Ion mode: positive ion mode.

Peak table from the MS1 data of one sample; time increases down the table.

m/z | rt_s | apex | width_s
285.127 | 136 | 3.4e3 | 2
173.928 | 136 | 3.3e3 | 21
318.177 | 136 | 1.8e4 | 1
349.139 | 136 | 5.7e3 | 3
272.936 | 136 | 5.7e3 | 4
81.520 | 136 | 5.5e3 | 20
257.975 | 136 | 5.3e3 | 11
330.825 | 136 | 4.8e3 | 2
495.729 | 136 | 4.0e3 | 3
367.151 | 137 | 8.2e3 | 4
206.115 | 137 | 5.7e3 | 1
203.035 | 137 | 3.3e3 | 3
502.251 | 137 | 3.2e3 | 3
252.123 | 137 | 2.1e4 | 3
558.284 | 137 | 3.8e3 | 3
107.049 | 137 | 1.1e4 | 2
366.190 | 137 | 9.8e3 | 3
125.524 | 137 | 9.4e3 | 3
135.043 | 137 | 8.7e3 | 2
116.517 | 137 | 6.2e3 | 2
387.296 | 137 | 5.9e3 | 2
218.151 | 137 | 5.5e3 | 4
245.128 | 137 | 5.0e3 | 2
557.784 | 137 | 4.8e3 | 2
220.026 | 138 | 4.8e3 | 4
134.530 | 138 | 3.7e3 | 2
503.619 | 138 | 3.3e3 | 2
233.127 | 138 | 1.4e4 | 2
255.945 | 138 | 1.1e4 | 5
290.114 | 138 | 1.0e4 | 2
112.978 | 138 | 9.9e3 | 23
346.141 | 138 | 8.7e3 | 3
82.014 | 138 | 4.9e3 | 23
382.209 | 138 | 3.5e3 | 2
375.185 | 138 | 8.6e3 | 3
408.732 | 138 | 5.3e3 | 2
136.061 | 138 | 4.7e3 | 6
305.113 | 138 | 3.3e3 | 1
201.103 | 138 | 1.4e4 | 2
239.174 | 138 | 1.3e4 | 1
375.189 | 138 | 8.9e3 | 3
237.159 | 138 | 5.6e3 | 2
308.195 | 138 | 4.0e3 | 2
355.056 | 138 | 3.9e3 | 2
254.060 | 139 | 1.7e4 | 2
259.143 | 139 | 9.3e3 | 2
231.113 | 139 | 6.0e3 | 3
209.164 | 139 | 4.5e3 | 3
348.175 | 139 | 7.8e3 | 3
346.223 | 139 | 6.7e3 | 1
252.048 | 139 | 6.6e3 | 3
131.524 | 139 | 5.1e3 | 3
179.081 | 139 | 3.5e3 | 2
357.023 | 139 | 3.2e3 | 3
425.101 | 140 | 1.6e4 | 2
267.016 | 140 | 1.2e4 | 2
463.103 | 140 | 1.0e4 | 3
247.109 | 140 | 8.4e3 | 2
560.664 | 140 | 8.4e3 | 2
471.158 | 140 | 7.1e3 | 2
531.087 | 140 | 7.0e3 | 3
707.176 | 140 | 6.7e3 | 2
127.054 | 140 | 6.0e3 | 2
670.196 | 140 | 4.1e3 | 2
387.062 | 140 | 4.0e3 | 2
451.129 | 140 | 3.9e3 | 2
667.138 | 140 | 3.2e3 | 1
189.972 | 140 | 2.4e4 | 2
140.049 | 140 | 1.8e4 | 2
141.057 | 140 | 1.8e4 | 2
545.101 | 140 | 1.6e4 | 2
635.246 | 140 | 1.6e4 | 2
431.155 | 140 | 1.5e4 | 2
190.848 | 140 | 1.5e4 | 2
273.071 | 140 | 1.4e4 | 3
267.019 | 140 | 1.2e4 | 3
568.153 | 140 | 1.2e4 | 2
469.116 | 140 | 1.1e4 | 3
681.183 | 140 | 1.1e4 | 2
191.629 | 140 | 1.1e4 | 2
673.197 | 140 | 1.0e4 | 2
134.059 | 140 | 9.8e3 | 2
689.668 | 140 | 9.6e3 | 2
89.039 | 140 | 9.2e3 | 3
243.184 | 140 | 7.9e3 | 3
161.078 | 140 | 7.2e3 | 1
583.049 | 140 | 6.6e3 | 3
296.112 | 140 | 5.3e3 | 3
249.059 | 140 | 5.0e3 | 2
915.241 | 140 | 4.9e3 | 2
697.154 | 140 | 4.8e3 | 2
474.094 | 140 | 4.4e3 | 2
374.208 | 140 | 4.2e3 | 2
549.179 | 140 | 4.2e3 | 1
666.191 | 140 | 4.2e3 | 2
407.169 | 140 | 3.8e3 | 3
825.085 | 140 | 3.6e3 | 1
305.021 | 140 | 3.3e3 | 2
306.039 | 140 | 2.0e4 | 3
345.092 | 140 | 1.7e4 | 3
244.165 | 140 | 6.9e3 | 3
247.106 | 140 | 6.9e3 | 3
235.671 | 140 | 6.7e3 | 3
157.075 | 140 | 5.5e3 | 3
492.313 | 140 | 5.4e3 | 2
243.545 | 140 | 3.6e3 | 2
379.076 | 140 | 3.4e3 | 3
357.246 | 140 | 3.3e3 | 3
261.143 | 141 | 2.0e4 | 2
373.002 | 141 | 1.1e4 | 4
241.118 | 141 | 1.0e4 | 2
302.081 | 141 | 9.2e3 | 3
263.098 | 141 | 5.1e3 | 2
326.136 | 141 | 4.2e3 | 2
548.074 | 141 | 3.9e3 | 2
395.557 | 141 | 3.8e3 | 3
193.521 | 141 | 3.6e3 | 3
308.023 | 141 | 3.3e3 | 3
391.013 | 141 | 3.3e3 | 4
337.139 | 141 | 8.6e3 | 2
319.128 | 141 | 4.5e3 | 3
311.029 | 141 | 4.2e3 | 4
142.540 | 141 | 3.9e3 | 3
366.186 | 141 | 3.6e3 | 2
239.174 | 142 | 2.2e4 | 2
300.108 | 142 | 5.2e3 | 2
211.143 | 142 | 1.7e4 | 2
293.111 | 142 | 8.9e3 | 2
260.156 | 142 | 4.3e3 | 3
177.138 | 142 | 4.3e3 | 2
734.304 | 142 | 3.9e3 | 2
203.117 | 142 | 1.5e4 | 2
386.627 | 142 | 5.0e3 | 2
275.138 | 142 | 4.5e3 | 2
297.178 | 142 | 4.3e3 | 2
255.942 | 143 | 9.6e3 | 3
577.260 | 143 | 8.8e3 | 1
401.169 | 143 | 7.9e3 | 2
441.332 | 143 | 7.7e3 | 2
279.092 | 143 | 7.6e3 | 3
218.148 | 143 | 5.2e3 | 4
235.144 | 143 | 3.7e3 | 3
114.091 | 143 | 1.7e4 | 2
316.118 | 143 | 7.7e3 | 2
178.087 | 143 | 7.3e3 | 2
236.070 | 143 | 3.9e3 | 4
304.182 | 143 | 3.4e3 | 3
160.987 | 143 | 1.2e4 | 186
218.977 | 143 | 4.3e3 | 3
267.169 | 143 | 8.3e3 | 3
273.955 | 143 | 6.6e3 | 2
129.978 | 144 | 4.6e3 | 66
413.140 | 144 | 1.7e4 | 2
240.102 | 144 | 8.1e3 | 2
185.023 | 144 | 5.7e3 | 16
218.151 | 144 | 5.6e3 | 5
202.013 | 144 | 4.2e3 | 30
136.062 | 144 | 3.5e3 | 2
147.034 | 144 | 3.4e3 | 2
276.181 | 144 | 2.3e4 | 2
158.027 | 144 | 2.2e4 | 4
141.958 | 144 | 1.1e4 | 41
576.290 | 144 | 7.0e3 | 2
521.288 | 144 | 6.6e3 | 2
216.086 | 144 | 6.6e3 | 3
255.170 | 144 | 5.8e3 | 3
176.554 | 144 | 4.2e3 | 32
211.107 | 145 | 1.3e4 | 2
259.143 | 145 | 1.1e4 | 2
215.093 | 145 | 5.6e3 | 9
193.095 | 145 | 3.6e3 | 2
262.146 | 145 | 1.5e4 | 2
132.100 | 145 | 1.1e4 | 2
244.117 | 145 | 9.0e3 | 2
299.092 | 145 | 5.8e3 | 2
390.186 | 145 | 3.6e3 | 2
362.191 | 145 | 9.9e3 | 2
139.018 | 145 | 8.7e3 | 197
448.571 | 145 | 4.8e3 | 3
316.051 | 145 | 3.4e3 | 3
231.169 | 146 | 4.1e3 | 2
208.943 | 146 | 3.4e3 | 29
288.169 | 146 | 4.7e3 | 3
321.131 | 146 | 3.6e3 | 2
233.127 | 146 | 3.3e3 | 2
283.175 | 146 | 1.8e4 | 2
288.173 | 146 | 3.9e3 | 3
241.095 | 147 | 8.1e3 | 2
284.095 | 147 | 5.4e3 | 2
314.206 | 147 | 3.7e3 | 2
211.143 | 147 | 2.1e4 | 2
218.012 | 147 | 1.4e4 | 3
236.023 | 147 | 1.1e4 | 2
219.114 | 147 | 9.6e3 | 3
121.028 | 147 | 8.4e3 | 2
343.201 | 147 | 4.7e3 | 3
399.182 | 147 | 4.6e3 | 2
310.129 | 147 | 4.4e3 | 2
399.435 | 147 | 4.3e3 | 2
531.912 | 147 | 3.9e3 | 2
